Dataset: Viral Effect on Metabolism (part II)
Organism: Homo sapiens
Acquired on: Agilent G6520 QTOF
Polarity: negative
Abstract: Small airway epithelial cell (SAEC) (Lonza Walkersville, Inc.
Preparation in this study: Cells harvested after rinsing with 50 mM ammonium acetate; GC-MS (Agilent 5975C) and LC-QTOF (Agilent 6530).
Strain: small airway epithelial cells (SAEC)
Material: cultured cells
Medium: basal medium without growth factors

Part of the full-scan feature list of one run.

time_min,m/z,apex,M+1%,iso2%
29.87,135.971,1.1e3,-,-
29.87,266.149,1.1e3,-,-
29.89,253.217,1.8e3,-,-
29.89,644.958,1.7e3,-,-
29.89,233.924,1.5e3,-,-
29.91,215.036,1.4e3,-,-
29.91,402.994,1.1e3,-,-
29.92,269.246,1.1e3,-,-
29.92,383.120,9.3e2,-,-
29.94,352.036,9.9e2,-,-
29.96,447.274,1.4e3,-,-
29.97,116.999,1.2e3,-,-
29.97,408.280,9.1e2,-,-
29.99,304.173,1.0e3,-,-
30.01,194.933,1.6e3,-,-
30.01,390.250,1.3e3,-,-
30.02,263.042,2.0e3,-,-
30.04,347.012,9.2e2,-,-
30.06,380.975,2.2e3,-,-
30.06,269.243,9.6e2,-,-
30.07,288.909,1.3e3,-,-
30.09,210.929,1.8e3,-,-
30.09,262.073,1.5e3,-,-
30.09,461.295,1.4e3,-,-
30.09,326.021,1.0e3,-,-
30.11,418.249,9.8e2,-,-
30.11,404.229,9.7e2,-,-
30.12,237.089,9.4e2,-,-
30.14,365.258,1.3e3,-,-
30.14,156.951,1.2e3,-,-
30.14,310.903,1.1e3,-,-
30.14,287.100,9.2e2,-,-
30.17,171.139,2.6e3,-,-
30.17,194.936,1.6e3,-,-
30.17,755.458,1.1e3,-,-
30.17,183.007,1.1e3,-,-
30.19,344.986,1.6e3,-,-
30.19,318.148,1.3e3,-,-
30.21,134.973,9.3e2,-,-
30.24,253.217,2.5e3,-,-
30.24,174.956,2.1e3,-,-
30.24,271.022,1.6e3,-,-
30.24,276.053,9.1e2,-,-
30.26,237.091,1.5e3,-,-
30.26,473.283,1.1e3,-,-
30.26,297.152,1.1e3,-,-
30.26,419.242,9.6e2,-,-
30.27,195.034,1.2e3,-,-
30.27,365.254,9.9e2,-,-
30.29,459.308,1.1e3,-,-
30.29,194.984,1.1e3,-,-
30.31,312.986,1.9e3,-,-
30.32,248.050,1.7e3,-,-
30.32,430.973,1.6e3,-,-
30.32,215.036,1.5e3,-,-
30.32,344.994,1.4e3,-,-
30.32,352.034,9.2e2,-,-
30.34,307.011,1.6e3,-,-
30.34,311.168,1.5e3,-,-
30.34,186.974,1.3e3,-,-
30.36,448.267,1.0e3,-,-
30.37,345.086,1.4e3,-,-
30.37,117.000,9.7e2,-,-
30.39,794.948,9.6e2,-,-
30.41,115.076,1.6e3,-,-
30.42,434.290,1.3e3,-,-
30.42,291.100,1.3e3,-,-
30.42,475.295,9.8e2,-,-
30.44,269.047,9.4e2,-,-
30.46,365.109,1.5e3,-,-
30.46,365.253,9.9e2,-,-
30.47,211.064,1.8e3,-,-
30.47,341.029,1.5e3,-,-
30.47,234.048,1.2e3,-,-
30.47,194.055,1.0e3,-,-
30.49,202.053,2.1e3,-,-
30.49,940.001,1.9e3,-,-
30.49,997.014,1.4e3,-,-
30.49,345.089,1.2e3,-,-
30.49,318.147,1.1e3,-,-
30.49,844.947,1.0e3,-,-
30.51,225.079,1.7e3,-,-
30.51,311.171,1.4e3,-,-
30.51,195.037,9.5e2,-,-
30.54,196.997,1.0e3,-,-
30.56,135.972,1.2e3,-,-
30.57,286.046,1.0e3,-,-
30.59,263.044,1.8e3,-,-
30.59,210.927,1.8e3,-,-
30.62,130.993,2.1e3,-,-
30.64,180.992,2.2e3,-,-
30.64,263.042,2.1e3,-,-
30.64,594.962,1.6e3,-,-
30.64,195.033,1.1e3,-,-
30.64,473.285,1.0e3,-,-
30.66,274.053,2.6e3,-,-
30.66,255.026,1.6e3,-,-
30.66,344.990,1.3e3,-,-
30.66,116.999,1.1e3,-,-
30.66,183.008,1.0e3,-,-
